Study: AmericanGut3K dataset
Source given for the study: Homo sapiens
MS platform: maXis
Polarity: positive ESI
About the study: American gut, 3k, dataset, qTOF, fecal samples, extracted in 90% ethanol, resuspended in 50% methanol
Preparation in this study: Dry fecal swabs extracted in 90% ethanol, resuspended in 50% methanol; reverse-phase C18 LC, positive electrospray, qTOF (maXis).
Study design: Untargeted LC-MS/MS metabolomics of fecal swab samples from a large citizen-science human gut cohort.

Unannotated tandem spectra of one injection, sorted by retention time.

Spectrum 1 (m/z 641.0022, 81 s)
168.004	32
353.817	17
358.225	22
371.967	23
372.091	21
373.967	30
477.977	21
518.000	17
558.704	21
592.759	22
601.447	18
602.017	100
640.996	15

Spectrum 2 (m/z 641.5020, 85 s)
246.922	25
291.001	32
313.937	47
332.922	31
343.266	41
412.968	23
413.981	40
429.152	28
501.990	36
512.810	25
519.974	23
539.981	21
551.827	29
562.001	29
562.221	31
563.032	44
566.246	49
570.822	21
602.012	100
621.761	29
633.545	24
641.501	31

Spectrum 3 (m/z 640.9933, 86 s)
243.933	21
245.944	33
252.926	26
337.096	24
365.765	24
371.958	27
393.962	24
397.965	27
420.807	26
436.907	29
453.979	20
478.026	27
514.965	22
545.639	31
566.753	24
570.447	35
582.018	41
601.738	23
602.028	100
617.059	28
635.817	34
637.917	26

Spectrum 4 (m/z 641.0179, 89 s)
287.944	15
329.770	15
358.232	10
371.975	11
373.957	20
388.445	13
405.101	11
414.983	13
455.987	11
478.973	12
479.693	12
485.803	16
517.956	19
518.003	12
518.273	11
521.995	12
528.883	11
562.007	11
563.911	12
587.421	12
602.025	100
638.980	11

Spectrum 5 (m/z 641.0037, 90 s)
206.967	20
243.936	17
373.961	12
399.231	22
408.868	28
494.002	13
496.730	16
522.999	22
539.963	17
582.828	15
602.023	100
624.017	14
641.003	87

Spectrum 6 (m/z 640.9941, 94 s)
175.035	13
212.941	17
233.967	14
254.927	15
391.986	20
411.747	22
463.665	23
509.748	33
518.018	13
581.884	14
592.786	16
602.020	46
616.917	18
641.002	100

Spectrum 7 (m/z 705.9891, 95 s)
247.928	8
270.982	8
288.939	10
292.112	11
295.101	11
436.731	11
459.972	7
497.998	8
582.003	10
584.668	10
590.699	8
602.036	11
603.028	12
606.197	9
614.670	9
623.021	7
630.910	7
644.007	100
645.014	12
662.683	6
684.996	7
705.983	23

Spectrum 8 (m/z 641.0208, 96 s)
208.967	21
250.908	24
309.949	23
331.946	21
415.976	19
464.868	18
470.769	26
477.408	32
482.797	24
483.109	15
489.723	27
499.989	24
510.705	24
514.045	15
514.713	17
515.282	33
518.005	19
582.015	19
597.910	17
602.023	100
637.970	19
638.344	19

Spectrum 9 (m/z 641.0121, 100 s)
117.069	61
254.928	80
323.935	54
330.118	100
332.939	41
339.218	63
355.407	46
373.968	46
455.992	70
470.802	48
517.990	52
521.756	43
531.109	65
550.882	50
551.338	46
588.999	46
598.711	48
602.004	74
603.028	78
604.031	43
617.964	57
637.975	85

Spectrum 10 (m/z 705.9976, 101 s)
84.079	7
183.014	7
191.954	5
316.817	7
332.932	7
350.875	7
366.931	10
382.252	7
393.956	7
497.987	7
498.103	5
560.416	10
561.711	6
601.974	6
602.017	31
603.015	6
615.066	6
639.504	7
640.117	8
644.011	100
645.015	12
661.728	7

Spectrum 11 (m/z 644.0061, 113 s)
391.895	3
425.821	3
429.746	4
439.893	4
443.946	4
444.863	4
450.810	3
465.863	3
476.977	5
524.850	4
538.013	4
542.020	4
562.007	3
582.021	6
600.657	3
602.005	12
623.714	4
632.754	7
641.009	16
641.479	3
644.015	100

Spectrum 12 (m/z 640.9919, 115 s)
183.938	25
242.939	21
250.860	35
260.838	26
288.926	28
310.932	21
311.945	23
401.226	28
401.263	39
417.492	47
417.973	20
455.979	24
479.994	29
538.744	21
548.550	24
582.023	20
595.838	23
601.947	23
602.024	65
603.034	44
637.974	36
640.991	100

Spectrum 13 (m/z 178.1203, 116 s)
119.051	13
134.954	6
144.087	5
160.969	8
178.123	100

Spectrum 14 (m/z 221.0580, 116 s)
97.099	6
149.128	6
159.080	7
163.038	7
168.926	9
178.077	6
178.120	6
178.919	8
185.079	11
186.088	57
190.961	6
205.205	9
221.056	100

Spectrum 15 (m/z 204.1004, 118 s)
83.081	3
101.941	2
117.056	4
132.077	2
162.972	2
174.091	3
175.101	7
176.107	35
177.105	4
183.994	4
184.828	2
191.011	3
204.100	100

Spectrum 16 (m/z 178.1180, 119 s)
84.958	22
91.056	43
119.047	100
128.947	33
130.954	22
133.966	20
150.011	30
151.022	33
154.928	25
164.991	30

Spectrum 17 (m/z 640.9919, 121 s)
245.933	18
256.077	21
271.930	22
287.951	18
353.951	16
393.972	21
415.980	33
472.855	17
518.000	24
542.005	34
546.731	23
554.197	28
561.118	22
581.020	31
586.172	28
602.028	100
605.133	22
621.993	19
638.920	22
640.996	43

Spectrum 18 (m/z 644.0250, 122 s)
177.108	34
248.983	22
257.032	21
267.930	27
403.849	39
430.693	22
434.904	33
470.206	22
470.238	29
484.734	22
524.877	23
540.010	17
558.626	18
562.012	18
582.014	18
600.742	20
601.973	41
602.023	72
617.951	24
619.889	21
622.029	48
640.988	100

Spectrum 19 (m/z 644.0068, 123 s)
182.971	3
271.011	2
276.835	3
285.954	2
378.798	4
417.922	2
419.182	3
463.880	3
493.931	2
505.944	3
562.005	4
563.937	2
596.505	4
602.025	7
602.235	3
603.020	6
613.125	2
620.926	2
640.667	6
641.004	15
641.506	3
644.010	100

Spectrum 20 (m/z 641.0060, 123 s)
117.013	32
164.961	24
202.960	31
205.976	38
223.156	59
228.028	24
254.079	42
288.932	31
314.201	34
316.945	43
328.987	55
337.355	51
365.790	27
408.949	26
415.964	26
540.014	27
553.971	27
561.985	35
585.666	32
602.031	100
615.211	30
641.004	97

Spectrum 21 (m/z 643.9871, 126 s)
224.851	29
245.009	21
272.074	16
327.804	20
330.940	20
346.867	41
413.970	20
435.985	23
455.995	27
471.329	22
497.935	23
519.959	25
541.989	16
602.016	78
602.045	83
622.030	32
639.953	23
640.997	100
641.229	25
641.471	41
641.516	25
642.018	34

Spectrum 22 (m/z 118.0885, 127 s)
95.013	5
118.085	100

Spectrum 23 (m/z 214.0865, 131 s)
125.986	5
149.937	7
162.008	5
166.945	6
172.869	5
186.053	20
194.928	5
214.088	100

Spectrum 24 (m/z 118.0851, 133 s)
98.059	11
115.056	9
118.084	100

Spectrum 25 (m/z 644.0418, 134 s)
232.915	36
245.066	53
307.904	30
351.962	29
371.974	43
376.974	33
435.974	26
474.216	29
522.030	66
581.170	47
596.877	36
602.035	67
618.901	33
619.968	37
620.999	30
622.014	36
637.988	33
640.793	44
640.984	93
641.456	30
641.502	100
641.994	30

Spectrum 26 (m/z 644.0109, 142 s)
218.968	6
288.952	6
290.914	6
312.845	6
343.880	4
434.798	8
435.969	4
456.001	5
461.398	5
479.981	4
576.868	11
587.040	6
597.941	5
602.011	12
602.047	13
619.951	6
621.997	4
622.626	5
641.006	37
641.523	4
642.008	11
644.012	100

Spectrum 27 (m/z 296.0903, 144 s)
116.949	6
138.973	4
140.140	8
168.081	8
178.019	6
180.082	5
185.085	6
210.033	5
219.050	4
227.052	4
234.130	5
235.087	7
236.070	15
264.058	5
265.071	4
268.057	6
272.914	4
274.937	11
296.090	100

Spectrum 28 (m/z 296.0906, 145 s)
103.038	6
116.930	6
155.972	6
158.953	6
168.087	13
169.050	5
169.088	7
171.098	5
180.075	7
181.116	4
199.096	7
213.021	5
224.995	6
232.924	5
236.067	13
237.067	5
240.050	5
254.023	9
264.032	6
273.049	5
277.171	6
296.090	100

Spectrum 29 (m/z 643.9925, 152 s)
122.001	28
191.957	27
212.920	36
276.906	29
290.926	26
295.084	24
304.898	27
374.944	33
397.039	36
428.964	32
450.350	43
453.821	38
462.166	38
497.094	30
542.017	26
545.723	28
573.886	23
582.023	62
602.023	97
603.034	37
610.776	26
641.003	100

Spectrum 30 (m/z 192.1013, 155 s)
89.060	7
113.961	7
134.062	5
146.978	8
147.112	5
150.090	6
167.975	14
168.975	5
168.998	5
169.957	6
170.967	4
181.070	6
192.099	100

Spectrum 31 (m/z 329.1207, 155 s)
137.009	10
166.064	12
182.063	44
189.015	11
210.052	34
210.088	29
222.056	12
234.036	11
236.071	19
238.086	63
239.238	9
249.993	9
256.091	13
282.074	58
283.075	14
284.133	24
286.136	11
289.906	12
305.011	17
310.106	100
311.116	40
327.110	12

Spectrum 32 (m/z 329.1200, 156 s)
167.075	4
182.060	24
184.079	7
194.066	7
195.066	6
208.124	3
210.055	16
210.092	24
211.061	7
212.103	7
229.947	5
236.074	3
238.086	100
239.091	7
256.090	6
260.936	6
282.076	33
284.126	17
310.105	58
311.107	13
312.119	4
329.121	31

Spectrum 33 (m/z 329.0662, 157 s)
124.087	5
164.873	5
182.061	23
183.071	6
184.070	6
210.052	37
210.090	18
211.064	5
211.091	6
212.798	4
236.943	6
238.084	100
239.091	26
239.145	4
256.102	9
267.125	7
282.075	65
283.082	16
284.127	12
310.105	69
311.114	21
329.067	13

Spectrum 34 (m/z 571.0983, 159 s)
156.012	1
204.042	3
226.025	1
279.090	11
280.091	2
293.014	20
294.013	2
295.012	2
301.016	2
301.072	100
302.034	1
302.076	16
303.071	5
311.025	1
326.985	3
344.999	3
363.012	3

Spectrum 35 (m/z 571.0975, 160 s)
279.090	10
293.012	24
294.012	3
295.007	2
301.072	100
302.077	12
303.069	5
304.071	1
311.023	1
319.077	2
326.992	2
335.048	1
344.995	1

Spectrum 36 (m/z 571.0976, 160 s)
279.091	4
293.012	18
294.011	2
295.008	2
301.072	100
302.075	15
303.069	5
319.085	1
342.098	1
363.008	2

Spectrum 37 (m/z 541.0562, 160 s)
92.049	2
108.044	2
116.026	2
156.010	47
157.012	4
158.007	2
177.977	1
271.031	100
272.033	12
273.025	8

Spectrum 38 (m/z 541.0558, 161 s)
92.049	2
108.042	1
156.010	41
157.013	2
158.008	2
271.031	100
272.034	11
273.028	8

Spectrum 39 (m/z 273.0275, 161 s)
92.048	18
93.052	5
108.043	25
109.047	8
110.058	1
116.026	4
118.022	2
156.010	100
157.013	37
158.007	25
159.008	3
177.972	1
271.031	19
273.028	19

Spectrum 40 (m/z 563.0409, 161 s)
92.047	2
116.036	2
156.010	11
158.004	2
214.988	2
271.029	14
279.089	15
280.095	2
290.008	6
293.014	100
293.951	2
294.016	8
295.012	13
308.976	2
311.021	5
326.990	5
344.999	8
346.413	2
363.013	10
396.888	2
425.022	2
555.008	2

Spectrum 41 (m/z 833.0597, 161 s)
156.010	6
157.013	2
204.044	2
271.031	24
272.035	2
273.031	2
279.091	16
281.089	2
293.013	100
294.016	17
295.008	9
311.024	7
326.988	3
345.001	4
363.007	4
563.038	18
564.037	4
565.035	3
579.002	3
597.013	8
598.017	4
599.009	3

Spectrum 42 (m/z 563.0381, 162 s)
108.043	2
117.069	2
140.021	2
156.011	10
158.004	3
196.967	2
253.985	2
271.031	19
271.995	2
272.051	2
273.032	2
279.090	9
281.032	2
290.011	2
293.013	100
294.018	21
295.008	16
308.976	2
311.022	7
345.004	7
346.013	3
363.012	7

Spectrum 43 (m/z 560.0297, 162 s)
127.039	3
156.011	14
183.055	6
245.077	4
250.004	8
254.945	4
271.029	27
272.000	6
272.026	9
279.094	9
292.942	4
293.012	100
293.118	3
294.010	5
301.073	3
311.023	9
345.003	19
363.008	6
365.006	4
365.940	3
425.520	8
445.273	3

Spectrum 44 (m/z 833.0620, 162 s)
156.010	3
205.957	1
271.033	11
279.093	4
285.127	2
292.940	2
293.012	100
294.015	10
295.010	17
311.022	10
316.920	1
344.998	5
563.041	19
564.045	7
565.031	4
578.996	3
580.013	1
581.029	3
582.996	1
597.024	7
599.008	1
601.040	2

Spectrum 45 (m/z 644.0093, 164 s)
173.076	9
203.030	6
211.018	6
243.128	5
271.922	7
274.939	10
325.064	6
333.081	7
339.217	6
364.998	6
430.909	6
509.957	6
511.948	8
601.001	9
602.017	10
603.026	15
605.020	7
620.188	7
627.043	8
641.002	31
641.482	9
644.009	100

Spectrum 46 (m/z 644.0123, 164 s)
182.989	5
271.040	4
339.222	5
364.414	6
371.898	6
379.078	4
393.965	4
426.466	5
442.928	4
446.910	5
458.791	4
479.023	6
498.353	5
540.003	4
580.009	5
601.053	5
602.029	21
640.994	13
641.050	5
641.513	5
642.006	7
644.012	100

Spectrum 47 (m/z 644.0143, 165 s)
186.938	5
236.045	5
271.924	4
344.990	6
370.968	4
377.781	5
437.199	4
461.148	5
462.012	5
474.003	5
506.354	6
516.941	4
540.305	4
562.014	6
582.005	4
602.023	12
631.241	7
639.950	5
641.002	20
641.505	12
641.734	4
644.010	100

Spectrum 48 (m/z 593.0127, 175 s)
156.010	3
285.019	2
287.016	2
307.001	100
308.004	16
308.999	37
310.002	4
310.994	2
325.018	2
327.009	2
376.996	2

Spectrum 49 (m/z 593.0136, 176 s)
156.009	2
285.019	3
287.017	1
307.002	100
308.005	14
308.998	34
310.002	6
310.996	1
325.012	3
358.987	1

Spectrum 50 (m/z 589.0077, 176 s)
92.051	1
156.011	6
285.021	14
286.021	2
287.016	3
288.020	1
306.943	2
307.001	100
308.004	7
308.998	10
313.999	2
322.965	2
325.013	3
340.973	3
342.972	1
358.988	7
359.994	1
360.986	2
377.003	4
379.000	2
380.992	1
446.996	1

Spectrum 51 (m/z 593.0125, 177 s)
156.012	2
285.020	3
287.016	1
307.002	100
308.004	14
309.000	33
310.000	5
325.012	3
360.981	1
378.998	2

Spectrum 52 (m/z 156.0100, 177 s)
84.955	9
92.047	100
93.051	7
108.044	62
110.060	6
156.012	68

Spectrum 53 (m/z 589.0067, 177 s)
156.012	5
157.013	1
285.020	13
286.020	2
287.016	2
307.003	100
308.007	7
309.002	12
312.992	1
325.012	4
340.984	2
358.990	2
360.985	1
377.000	4
379.008	1
447.011	2

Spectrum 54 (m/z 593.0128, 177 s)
285.019	3
287.014	3
307.003	100
308.005	13
308.997	32
310.003	4
310.996	1
325.012	2
326.019	1
327.008	2
358.988	2
360.988	1
377.002	1

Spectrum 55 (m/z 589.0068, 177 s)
92.048	1
108.045	2
156.010	6
285.020	15
286.024	1
287.017	3
295.050	1
307.002	100
308.004	9
308.999	16
313.007	1
322.963	2
324.957	2
325.013	4
340.978	2
358.988	4
377.001	6
378.991	2
446.006	2
558.011	1

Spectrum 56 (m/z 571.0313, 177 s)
92.048	2
108.043	3
130.016	2
132.013	1
156.010	60
157.015	4
158.007	2
285.020	100
286.022	10
287.017	38
288.017	2

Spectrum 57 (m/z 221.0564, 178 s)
96.941	7
97.983	7
131.059	7
135.040	4
152.946	10
159.081	4
169.065	6
170.067	5
174.996	8
178.124	5
182.029	5
184.071	6
185.083	18
185.817	4
185.973	6
186.090	65
189.002	8
203.984	6
210.024	8
213.942	7
219.044	4
221.058	100

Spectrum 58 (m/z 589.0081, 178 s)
132.011	1
156.009	2
158.017	1
189.147	1
212.917	1
285.018	11
301.078	3
303.066	1
307.001	100
307.143	1
308.007	10
308.997	7
312.999	2
325.021	4
326.016	2
342.974	1
358.989	6
371.960	1
376.999	10
377.999	2
378.998	2
547.962	1

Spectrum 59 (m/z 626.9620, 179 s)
121.978	6
156.011	7
191.967	7
200.972	6
228.925	9
245.944	9
248.933	6
267.938	8
306.200	6
332.938	7
342.989	7
351.958	6
358.983	8
393.964	14
414.977	9
481.736	8
542.010	13
560.044	10
623.032	23
623.874	6
624.035	100
625.041	25

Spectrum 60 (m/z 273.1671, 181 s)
120.936	7
188.920	7
202.009	9
225.070	10
263.875	7
273.169	100

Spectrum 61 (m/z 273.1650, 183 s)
167.001	9
192.936	6
217.186	4
227.928	9
240.954	10
253.976	4
258.189	7
273.168	100

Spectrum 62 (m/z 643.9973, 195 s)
116.077	77
133.084	44
192.012	39
220.926	51
228.980	56
288.937	42
329.870	40
357.137	54
363.219	49
379.000	46
390.018	70
417.176	61
455.937	40
470.393	49
471.885	49
521.238	54
523.523	37
582.754	46
602.020	100
639.978	35
641.010	68
642.021	60

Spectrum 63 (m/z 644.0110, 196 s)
289.127	9
349.965	9
354.860	10
358.937	9
366.064	10
371.966	15
415.978	8
492.220	10
499.918	7
513.477	9
514.865	7
518.017	10
521.993	16
529.283	12
552.187	7
586.877	9
600.818	8
602.027	19
638.202	9
641.009	32
641.494	8
644.008	100
